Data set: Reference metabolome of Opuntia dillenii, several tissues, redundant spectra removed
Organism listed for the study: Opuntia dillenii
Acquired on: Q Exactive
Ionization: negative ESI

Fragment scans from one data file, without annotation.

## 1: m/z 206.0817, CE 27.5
m/e	norm. int.
58.028	385
70.029	131
72.008	72
91.054	51
135.044	42
137.096	37
147.044	441
148.048	36
163.038	37
164.071	999
165.075	92
177.018	87
192.043	91
206.081	326

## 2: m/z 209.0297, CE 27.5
m/e	norm. int.
57.033	107
59.012	118
71.013	239
72.992	59
75.008	39
85.028	999
89.023	74
121.028	92
129.018	79
133.013	100
147.029	47
191.019	258
194.057	44
209.030	243

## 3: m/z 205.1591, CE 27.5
m/e	norm. int.
161.060	5
189.128	16
205.159	999

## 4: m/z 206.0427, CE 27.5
m/e	norm. int.
59.013	360
71.012	239
72.992	224
87.007	422
99.008	185
112.987	128
127.002	191
130.997	707
145.013	395
149.023	136
157.013	130
163.076	133
177.019	998
192.042	999

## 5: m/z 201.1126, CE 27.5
m/e	norm. int.
57.033	67
59.013	296
65.013	39
99.925	30
111.080	72
132.055	36
139.112	999
140.115	80
141.935	32
174.067	38
175.062	32
183.102	348
184.105	36
201.113	970

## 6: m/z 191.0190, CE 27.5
m/e	norm. int.
57.033	83
67.018	35
85.028	357
87.007	587
88.011	20
111.008	999
112.011	45
129.018	37
191.019	37

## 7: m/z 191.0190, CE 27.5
m/e	norm. int.
57.033	105
67.018	43
85.028	368
87.008	599
88.011	20
111.008	999
112.011	34
129.019	41
191.019	53

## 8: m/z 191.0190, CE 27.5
m/e	norm. int.
57.033	89
67.018	29
85.028	420
87.008	625
111.008	999
112.011	48
129.019	35

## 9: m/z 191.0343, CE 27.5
m/e	norm. int.
57.033	100
59.013	103
67.018	53
71.013	70
85.028	831
87.008	625
93.033	162
111.008	999
121.028	769
127.039	88
129.019	53
147.044	105
176.011	236
191.035	170

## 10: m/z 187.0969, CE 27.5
m/e	norm. int.
57.033	40
97.065	124
123.080	66
125.096	999
126.099	79
143.107	20
160.051	28
169.086	24
187.097	397

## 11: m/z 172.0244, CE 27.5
m/e	norm. int.
66.034	430
67.018	140
71.013	113
72.992	346
73.028	249
82.029	104
85.028	207
87.007	557
93.033	900
110.024	938
111.008	999
111.044	180
112.003	177
172.024	284

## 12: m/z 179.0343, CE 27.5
m/e	norm. int.
59.013	85
71.013	109
85.028	71
87.008	315
89.023	33
99.008	89
101.023	36
117.018	53
125.023	45
134.036	64
135.044	999
136.047	71
161.045	145
179.034	177

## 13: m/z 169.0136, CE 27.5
m/e	norm. int.
65.002	613
66.005	23
97.028	999
98.032	52
110.024	23
125.024	62
136.987	64
142.040	30
169.014	378

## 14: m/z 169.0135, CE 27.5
m/e	norm. int.
65.002	601
97.028	999
98.032	42
125.023	40
136.987	67
142.040	26
169.013	381

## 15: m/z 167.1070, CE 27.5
m/e	norm. int.
91.018	48
95.013	80
95.049	44
97.028	49
108.021	490
123.008	72
123.044	410
123.080	49
124.016	65
125.023	69
139.039	114
152.011	999
153.015	77
167.107	220

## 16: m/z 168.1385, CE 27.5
m/e	norm. int.
58.028	999
59.032	20
69.033	23
97.028	28
125.023	200
125.096	24
168.138	75

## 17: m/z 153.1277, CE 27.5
m/e	norm. int.
81.033	35
97.065	63
99.080	21
108.021	78
109.028	999
110.000	47
110.032	58
123.045	36
125.023	21
137.995	39
153.128	184

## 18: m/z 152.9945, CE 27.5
m/e	norm. int.
78.958	345
81.033	30
96.968	34
108.021	87
109.028	999
110.000	24
110.032	55
123.044	34
125.023	20
137.995	20
152.995	225

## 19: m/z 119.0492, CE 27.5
m/e	norm. int.
50.002	40
59.012	25
64.018	21
65.013	102
65.997	92
68.013	46
77.013	31
79.029	16
91.029	57
92.013	61
92.024	25
93.008	37
93.033	49
119.049	999

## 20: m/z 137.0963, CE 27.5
m/e	norm. int.
65.038	24
65.997	22
66.009	22
67.029	30
68.013	34
81.033	55
93.033	999
94.037	58
95.085	36
108.021	67
109.029	60
121.065	612
122.068	61
137.096	592

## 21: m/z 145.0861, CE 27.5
m/e	norm. int.
64.018	44
65.013	89
65.997	50
77.013	67
81.045	32
83.049	41
91.029	41
99.080	999
100.084	68
101.060	34
118.029	62
118.040	217
119.024	123
145.086	320

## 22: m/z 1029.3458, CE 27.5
m/e	norm. int.
89.023	66
181.123	196
225.113	500
243.030	84
255.030	53
271.025	150
299.020	150
300.027	131
314.043	195
315.051	355
405.176	999
406.180	75
623.161	486
624.165	57

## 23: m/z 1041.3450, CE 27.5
m/e	norm. int.
227.034	25
243.029	122
255.030	82
271.025	205
272.031	24
285.040	32
299.019	191
300.027	182
314.043	217
315.051	480
316.054	23
623.161	999
624.164	108

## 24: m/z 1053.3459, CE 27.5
m/e	norm. int.
137.023	201
151.003	68
165.018	728
166.026	240
179.034	167
180.042	407
181.050	301
195.066	520
210.053	91
225.076	334
417.155	367
595.219	443
643.240	999
644.243	144

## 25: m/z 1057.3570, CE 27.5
m/e	norm. int.
150.031	233
165.019	168
165.055	266
195.066	370
323.093	164
327.088	265
339.088	433
342.111	314
354.111	180
357.135	662
369.134	999
373.130	201
421.151	459
613.229	155

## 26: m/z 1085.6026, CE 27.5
m/e	norm. int.
78.958	598
96.968	66
150.979	21
152.995	999
171.005	38
431.220	427
432.223	29

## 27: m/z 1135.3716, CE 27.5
m/e	norm. int.
85.028	48
87.007	46
101.023	120
132.021	349
134.036	374
149.060	52
160.016	889
161.022	49
175.039	659
178.027	56
193.050	272
941.313	96
959.325	324
1135.372	999

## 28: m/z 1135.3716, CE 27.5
m/e	norm. int.
101.023	134
113.023	57
132.021	319
134.036	419
143.034	49
149.060	59
160.016	892
175.039	732
178.026	64
193.050	347
941.315	117
959.325	355
960.326	53
1135.372	999

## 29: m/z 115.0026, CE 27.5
m/e	norm. int.
59.012	42
71.013	999
72.016	43
87.008	27
115.003	106

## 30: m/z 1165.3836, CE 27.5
m/e	norm. int.
101.023	145
119.013	94
132.021	164
134.036	274
149.023	110
160.016	433
164.047	78
175.003	260
175.039	363
190.026	549
193.050	211
205.050	351
959.326	303
1165.382	999

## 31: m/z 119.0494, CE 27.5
m/e	norm. int.
50.002	40
59.013	22
64.018	21
65.013	115
65.997	103
68.013	36
77.013	35
79.029	22
91.029	88
92.013	78
92.024	27
93.008	54
93.033	45
119.049	999
